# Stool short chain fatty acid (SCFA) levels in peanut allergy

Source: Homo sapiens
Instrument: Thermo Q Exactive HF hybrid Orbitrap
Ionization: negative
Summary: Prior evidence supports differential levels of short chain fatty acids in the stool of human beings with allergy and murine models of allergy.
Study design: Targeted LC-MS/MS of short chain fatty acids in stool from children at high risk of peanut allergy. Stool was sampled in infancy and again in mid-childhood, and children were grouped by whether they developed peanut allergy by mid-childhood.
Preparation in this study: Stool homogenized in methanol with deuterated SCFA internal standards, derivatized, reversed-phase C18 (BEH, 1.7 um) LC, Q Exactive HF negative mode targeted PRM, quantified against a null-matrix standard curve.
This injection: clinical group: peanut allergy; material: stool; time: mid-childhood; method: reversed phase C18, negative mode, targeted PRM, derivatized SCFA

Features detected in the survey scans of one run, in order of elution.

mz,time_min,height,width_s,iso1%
160.914,6.64,6.7e3,4,-
242.875,6.64,5.4e3,5,-
236.936,6.64,5.3e3,18,-
171.019,6.65,6.7e3,15,-
156.066,6.65,6.5e3,16,-
322.893,6.65,5.2e3,4,-
348.082,6.66,7.8e3,3,-
171.831,6.66,6.7e3,2,-
174.997,6.67,1.4e4,5,-
315.091,6.67,9.9e3,17,-
211.046,6.67,8.7e3,3,-
172.830,6.67,5.7e3,4,-
291.875,6.67,5.4e3,15,-
309.964,6.68,1.2e4,3,-
168.948,6.68,6.6e3,5,-
398.887,6.68,6.1e3,11,-
160.914,6.68,6.1e3,2,-
236.104,6.68,5.1e3,5,-
191.930,6.68,6.3e3,9,-
302.092,6.69,2.1e4,3,-
171.831,6.69,7.8e3,3,-
304.089,6.69,7.3e3,3,-
201.113,6.69,6.3e3,12,-
217.108,6.69,5.6e3,6,-
462.880,6.69,5.2e3,8,-
174.915,6.70,1.5e4,3,-
334.102,6.70,1.1e4,3,-
363.006,6.70,6.3e3,2,-
196.894,6.70,5.4e3,11,-
422.209,6.70,8.0e3,3,-
273.135,6.70,5.5e3,10,-
305.918,6.71,7.0e3,18,-
448.219,6.71,6.1e3,2,-
219.862,6.71,5.8e3,13,-
266.910,6.71,5.7e3,7,-
369.861,6.71,5.7e3,11,-
314.874,6.71,5.3e3,2,-
174.085,6.71,5.3e3,10,-
468.897,6.71,5.2e3,2,-
432.237,6.71,2.0e4,2,19
449.227,6.71,1.7e4,2,-
386.232,6.71,1.5e4,3,-
320.904,6.71,1.1e4,20,-
391.897,6.71,5.3e3,5,-
167.836,6.72,2.2e4,60,-
180.929,6.72,8.1e3,10,-
171.831,6.72,7.7e3,2,-
186.939,6.72,5.9e3,7,-
360.240,6.72,7.6e3,7,-
243.124,6.73,1.9e4,53,-
234.052,6.73,8.8e3,4,-
160.914,6.73,7.8e3,3,-
358.861,6.73,5.7e3,10,-
259.910,6.73,5.0e3,6,-
199.097,6.73,1.5e4,45,-
235.862,6.73,1.0e4,7,-
256.895,6.73,6.2e3,7,-
204.956,6.73,5.5e3,22,-
207.878,6.73,5.2e3,5,-
327.127,6.74,9.4e3,17,-
238.047,6.74,8.6e3,3,-
411.855,6.74,5.0e3,8,-
172.982,6.74,5.0e3,2,-
314.100,6.74,1.1e4,2,-
268.094,6.74,8.7e3,2,-
180.812,6.74,6.3e3,5,-
165.894,6.74,6.1e3,33,-
249.032,6.74,5.9e3,6,-
191.931,6.74,5.9e3,6,-
345.902,6.74,5.6e3,6,-
189.870,6.75,6.1e3,33,-
283.947,6.75,5.5e3,7,-
171.831,6.76,6.5e3,3,-
160.914,6.76,8.7e3,2,-
242.875,6.76,5.9e3,3,-
436.877,6.76,1.2e4,65,-
171.831,6.77,7.3e3,3,-
202.961,6.77,5.7e3,34,-
230.111,6.77,5.5e3,7,-
306.938,6.77,5.2e3,8,-
168.948,6.77,6.9e3,6,-
235.990,6.78,9.1e3,4,-
355.127,6.78,8.7e3,3,-
364.199,6.78,6.2e3,2,-
390.875,6.78,6.2e3,10,-
219.862,6.78,5.5e3,4,-
174.996,6.78,1.4e4,5,-
158.892,6.78,5.8e3,5,-
226.110,6.78,5.7e3,3,-
180.812,6.78,5.1e3,6,-
181.015,6.79,8.3e3,4,-
196.921,6.79,7.2e3,64,-
468.897,6.79,6.4e3,5,-
341.906,6.79,6.1e3,4,-
424.819,6.79,5.4e3,6,-
314.924,6.79,5.6e3,2,-
286.912,6.80,5.3e3,12,-
226.901,6.80,6.5e3,9,-
187.061,6.81,5.1e3,16,-
235.992,6.82,7.6e3,3,-
184.889,6.82,5.0e3,4,-
487.170,6.82,2.1e4,2,-
174.998,6.82,1.1e4,3,-
365.111,6.82,9.0e3,2,-
191.931,6.83,6.1e3,2,-
273.924,6.83,5.4e3,8,-
266.910,6.83,5.9e3,7,-
295.905,6.83,5.8e3,2,-
207.051,6.83,5.3e3,26,-
207.877,6.83,5.0e3,5,-
171.831,6.84,7.4e3,3,-
252.063,6.85,8.0e3,3,-
391.888,6.85,5.9e3,7,-
216.928,6.85,5.6e3,3,-
259.119,6.85,5.1e3,6,-
165.030,6.85,1.1e4,3,-
365.889,6.85,8.2e3,18,-
462.879,6.86,6.0e3,4,-
389.892,6.86,5.4e3,3,-
180.813,6.87,5.4e3,6,-
226.901,6.87,5.1e3,3,-
174.996,6.87,1.5e4,5,-
235.989,6.87,8.9e3,5,-
173.118,6.87,7.4e3,8,-
318.875,6.87,7.0e3,7,-
324.943,6.87,1.0e4,64,-
325.907,6.87,7.7e3,62,-
202.961,6.87,6.9e3,2,-
242.875,6.87,6.2e3,3,-
207.976,6.88,1.1e4,7,-
271.119,6.88,8.4e3,41,-
298.156,6.88,6.1e3,7,-
200.940,6.88,5.9e3,13,-
360.858,6.88,5.5e3,11,-
274.960,6.89,8.7e3,32,-
401.926,6.89,1.2e4,64,-
376.904,6.89,1.1e4,2,-
160.914,6.89,7.8e3,8,-
168.919,6.89,6.1e3,7,-
308.916,6.90,2.4e4,132,-
411.894,6.90,1.1e4,4,-
390.902,6.90,8.3e3,60,-
482.128,6.90,2.6e4,4,-
230.766,6.90,1.7e4,3,-
343.122,6.90,1.4e4,15,-
175.968,6.90,1.4e4,7,-
171.102,6.90,1.3e4,14,-
337.969,6.91,2.8e4,6,-
320.024,6.91,2.4e4,6,-
324.084,6.91,1.9e4,5,-
395.909,6.91,1.4e4,11,-
424.019,6.91,1.1e4,5,-
196.946,6.91,1.0e4,3,-
310.998,6.92,2.7e4,6,-
339.966,6.92,2.5e4,5,-
174.886,6.92,2.3e4,2,-
182.977,6.92,2.2e4,6,-
301.120,6.92,1.9e4,4,-
293.030,6.92,1.7e4,5,-
480.128,6.92,1.6e4,3,-
251.149,6.92,1.5e4,2,-
484.123,6.92,1.3e4,2,-
309.042,6.92,1.2e4,5,-
331.040,6.92,2.7e4,4,-
313.029,6.92,1.7e4,5,-
251.007,6.92,1.7e4,3,-
298.944,6.92,1.6e4,8,-
220.912,6.92,1.6e4,11,-
155.873,6.92,1.5e4,7,-
213.531,6.92,1.4e4,3,-
154.995,6.92,1.3e4,10,-
329.152,6.93,2.4e4,4,-
327.085,6.93,2.3e4,3,-
305.001,6.93,2.1e4,5,-
244.985,6.93,2.0e4,36,-
349.079,6.93,1.9e4,3,-
228.963,6.93,1.6e4,17,-
210.875,6.93,1.5e4,2,-
396.891,6.93,1.3e4,78,-
180.929,6.93,1.2e4,13,-
488.130,6.93,1.1e4,3,-
415.986,6.93,2.5e4,5,-
359.030,6.93,2.3e4,3,-
228.903,6.93,2.2e4,217,-
277.097,6.93,2.1e4,3,-
188.100,6.93,2.1e4,7,-
176.951,6.93,1.6e4,138,-
322.022,6.93,1.5e4,5,-
447.155,6.93,1.4e4,5,-
317.025,6.94,2.5e4,3,-
289.120,6.94,2.2e4,4,-
174.914,6.94,1.9e4,12,-
362.876,6.94,1.6e4,4,-
286.970,6.94,1.5e4,5,-
193.050,6.94,1.5e4,4,-
345.183,6.94,1.5e4,3,-
389.025,6.94,2.1e4,5,-
218.970,6.94,1.7e4,4,-
436.877,6.94,1.5e4,68,-
295.028,6.95,1.7e4,4,-
250.145,6.95,1.7e4,67,-
338.136,6.95,1.6e4,3,-
297.901,6.95,1.4e4,67,-
311.935,6.95,2.1e4,5,-
375.878,6.95,2.0e4,2,-
230.899,6.95,1.4e4,4,-
277.877,6.95,1.2e4,68,-
230.766,6.96,1.8e4,3,-
292.909,6.96,1.6e4,10,-
245.047,6.96,1.4e4,3,-
160.914,6.96,1.3e4,2,-
352.995,6.96,2.7e4,4,-
224.921,6.96,1.5e4,20,-
165.066,6.96,1.4e4,3,-
291.884,6.96,1.4e4,65,-
307.969,6.96,1.2e4,4,-
156.915,6.96,1.2e4,5,-
232.764,6.97,1.9e4,3,-
216.937,6.97,1.7e4,67,-
218.321,6.97,1.2e4,1,-
429.860,6.97,9.0e3,2,-
305.972,6.98,1.7e4,4,-
265.031,6.98,1.1e4,43,-
325.862,6.98,1.0e4,25,-
332.938,6.98,1.0e4,3,-
309.042,6.98,1.0e4,16,-
196.921,6.98,9.3e3,6,-
222.906,6.98,8.6e3,10,-
311.096,6.98,7.8e3,8,-
453.130,6.98,1.7e4,2,-
343.867,6.98,1.6e4,67,-
417.153,6.98,1.6e4,2,-
342.967,6.98,1.5e4,3,-
308.959,6.98,1.3e4,4,-
235.861,6.98,1.0e4,2,-
334.935,6.98,9.6e3,2,-
203.217,6.98,7.9e3,2,-
153.932,6.98,5.7e3,2,-
187.934,6.99,1.1e4,7,-
154.946,6.99,6.3e3,16,-
298.105,6.99,1.5e4,3,-
316.897,6.99,8.8e3,35,-
330.146,6.99,6.8e3,6,-
163.039,6.99,5.9e3,14,-
229.874,6.99,1.2e4,65,-
275.906,6.99,1.0e4,15,-
181.016,6.99,9.5e3,5,-
224.913,6.99,9.2e3,28,-
187.014,6.99,8.0e3,19,-
288.953,6.99,7.8e3,11,-
266.910,6.99,6.9e3,64,-
154.898,7.00,1.7e4,64,-
174.997,7.00,1.5e4,8,-
185.006,7.00,9.8e3,10,-
323.901,7.00,8.8e3,30,-
151.039,7.00,8.2e3,22,-
290.903,7.00,7.7e3,41,-
249.935,7.00,7.0e3,44,-
356.831,7.00,5.3e3,3,-
235.991,7.00,1.0e4,4,-
249.905,7.00,9.4e3,9,-
388.892,7.00,8.6e3,12,-
369.861,7.00,6.3e3,19,-
170.870,7.00,6.1e3,12,-
286.912,7.00,5.1e3,4,-
183.027,7.01,9.3e3,45,-
343.894,7.01,9.3e3,21,-
385.880,7.01,7.2e3,4,-
469.913,7.01,6.2e3,2,-
420.842,7.01,1.3e4,65,-
316.906,7.01,1.3e4,41,-
180.929,7.01,8.0e3,4,-
180.912,7.01,6.4e3,2,-
216.928,7.01,5.9e3,2,-
201.113,7.01,5.8e3,2,-
190.947,7.01,5.2e3,3,-
231.124,7.02,7.8e3,8,-
226.900,7.02,5.5e3,7,-
236.936,7.02,5.3e3,6,-
243.124,7.02,1.7e4,18,-
235.861,7.02,1.0e4,8,-
182.896,7.02,7.6e3,25,-
360.858,7.02,6.1e3,5,-
345.864,7.02,5.7e3,12,-
190.888,7.03,9.1e3,65,-
271.119,7.03,9.4e3,14,-
255.124,7.03,6.9e3,20,-
166.943,7.03,6.6e3,14,-
213.055,7.04,1.4e4,3,-
242.875,7.04,5.8e3,1,-
365.890,7.04,7.0e3,16,-
269.086,7.04,5.0e3,5,-
239.123,7.05,9.2e3,64,-
215.926,7.05,7.5e3,52,-
204.966,7.05,6.5e3,11,-
201.113,7.05,5.8e3,2,-
184.889,7.05,5.6e3,3,-
392.870,7.05,6.4e3,12,-
417.926,7.05,6.1e3,7,-
180.929,7.06,8.2e3,17,-
488.829,7.06,6.2e3,6,-
411.855,7.06,5.4e3,5,-
259.014,7.06,7.3e3,16,-
182.921,7.06,7.1e3,64,-
202.961,7.06,5.4e3,9,-
189.870,7.06,5.1e3,4,-
307.891,7.07,1.2e4,26,-
212.020,7.07,9.8e3,22,-
318.875,7.07,6.9e3,13,-
335.100,7.07,6.3e3,2,-
225.002,7.07,5.4e3,4,-
358.861,7.07,5.1e3,8,-
466.162,7.08,8.0e3,3,-
188.887,7.08,6.1e3,22,-
253.955,7.08,1.9e4,67,-
247.924,7.08,1.8e4,66,-
301.918,7.08,1.5e4,65,-
162.893,7.08,1.1e4,41,-
389.892,7.08,6.2e3,12,-
252.063,7.09,6.3e3,2,-
361.873,7.10,2.5e4,74,-
209.833,7.10,1.5e4,63,-
323.909,7.10,1.1e4,66,-
216.919,7.10,7.7e3,29,-
180.812,7.10,6.4e3,10,-
230.111,7.10,6.2e3,9,-
316.875,7.10,6.0e3,14,-
219.862,7.10,5.9e3,10,-
170.833,7.10,7.7e3,13,-
189.076,7.10,5.4e3,3,-
261.892,7.11,8.6e3,41,-
160.892,7.11,7.7e3,62,-
179.034,7.11,5.4e3,12,-
166.926,7.11,9.8e3,32,-
263.890,7.11,6.3e3,8,-
204.902,7.11,5.1e3,14,-
242.875,7.12,6.4e3,4,-
265.890,7.12,1.6e4,66,-
210.937,7.12,8.0e3,63,-
315.864,7.12,6.9e3,38,-
249.919,7.12,5.1e3,11,-
235.990,7.13,9.2e3,5,-
160.915,7.13,7.9e3,7,-
171.831,7.13,7.3e3,13,-
241.039,7.13,6.9e3,2,-
189.870,7.13,5.2e3,10,-
255.922,7.13,1.3e4,66,-
287.045,7.13,9.6e3,3,-
288.915,7.13,5.8e3,5,-
335.150,7.13,5.7e3,8,-
242.057,7.13,1.1e4,18,-
235.863,7.13,5.5e3,2,-
255.033,7.14,5.3e3,11,-
367.907,7.15,5.4e3,5,-
169.833,7.15,1.7e4,61,-
207.918,7.15,7.4e3,57,-
202.918,7.15,6.1e3,6,-
174.998,7.16,7.0e3,2,-
235.992,7.16,5.6e3,1,-
259.119,7.16,5.3e3,4,-
169.050,7.16,6.7e3,11,-
257.140,7.16,5.9e3,7,-
168.919,7.16,5.0e3,1,-
167.836,7.17,2.1e4,61,-
174.914,7.17,1.5e4,6,-
189.921,7.17,5.5e3,11,-
387.149,7.17,5.1e3,6,-
257.103,7.17,1.2e4,38,-
273.924,7.18,5.1e3,8,-
364.878,7.19,6.2e3,14,-
242.875,7.19,5.9e3,2,-
417.925,7.19,5.7e3,4,-
285.051,7.20,5.0e3,6,-
191.931,7.21,6.1e3,1,-
157.086,7.21,7.6e3,12,-
207.877,7.21,5.1e3,5,-
299.150,7.21,5.0e3,2,-
180.041,7.22,2.1e4,3,-
173.118,7.22,5.7e3,13,-
486.012,7.22,1.1e4,3,-
471.047,7.23,2.2e4,3,-
445.054,7.23,1.9e4,3,-
426.067,7.23,1.6e4,3,-
467.036,7.23,1.4e4,3,-
431.059,7.23,1.2e4,3,-
459.026,7.23,8.2e3,3,-
162.912,7.23,7.0e3,35,-
472.073,7.23,6.8e3,2,-
438.988,7.23,6.5e3,2,-
273.135,7.23,5.6e3,5,-
256.895,7.23,5.1e3,1,-
309.880,7.23,2.0e4,66,-
210.950,7.23,7.3e3,45,-
339.200,7.23,6.0e3,1,-
439.067,7.23,1.9e4,3,-
439.057,7.23,1.3e4,3,-
307.856,7.23,7.4e3,42,-
243.956,7.23,6.9e3,62,-
356.831,7.23,6.3e3,12,-
295.882,7.23,5.7e3,14,-
